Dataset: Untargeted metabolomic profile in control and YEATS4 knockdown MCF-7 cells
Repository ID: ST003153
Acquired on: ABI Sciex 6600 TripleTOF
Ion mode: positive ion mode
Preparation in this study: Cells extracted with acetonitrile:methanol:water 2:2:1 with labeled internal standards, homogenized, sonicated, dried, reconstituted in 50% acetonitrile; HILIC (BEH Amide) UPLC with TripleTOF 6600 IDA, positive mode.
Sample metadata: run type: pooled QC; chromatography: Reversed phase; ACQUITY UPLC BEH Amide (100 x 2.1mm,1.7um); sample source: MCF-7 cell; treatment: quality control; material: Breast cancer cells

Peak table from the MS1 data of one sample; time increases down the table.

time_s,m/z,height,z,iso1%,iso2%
384,144.070,3.6e3,-,-,-
384,389.229,2.8e3,-,-,-
385,198.091,8.9e3,-,-,-
385,171.101,2.7e3,-,-,-
385,443.229,2.3e3,1,43,37
385,472.266,2.1e3,-,-,-
385,387.216,2.0e3,-,-,-
385,341.195,1.6e3,-,-,-
385,158.087,1.5e3,-,-,-
386,252.117,1.1e4,-,-,-
386,74.062,4.8e3,-,-,-
386,172.078,3.6e3,-,-,-
386,951.333,2.8e3,-,-,-
386,951.537,2.7e3,-,-,-
386,105.956,2.3e3,-,-,-
386,457.129,2.1e3,-,-,-
386,378.192,1.9e3,-,-,-
386,169.139,1.8e3,-,-,-
386,530.228,1.7e3,-,-,-
386,951.735,1.7e3,-,-,-
386,429.215,1.6e3,-,-,-
386,347.206,6.0e3,-,-,-
386,233.923,5.2e3,1,7,-
386,144.986,3.6e3,-,-,-
386,433.221,2.8e3,-,-,-
386,368.035,1.7e3,-,-,-
386,307.164,1.7e3,-,-,-
387,220.902,6.1e3,-,-,-
387,201.205,4.9e3,-,-,-
387,348.083,4.5e3,-,-,-
387,460.212,2.7e3,-,-,-
387,296.076,2.2e3,-,-,-
387,931.490,1.8e3,1,70,-
387,314.182,1.6e3,-,-,-
387,503.303,1.5e3,-,-,-
387,237.920,1.5e3,-,-,-
387,636.314,1.5e3,-,-,-
387,260.181,1.1e4,-,-,-
387,431.135,7.4e3,-,-,-
387,103.958,4.1e3,-,-,-
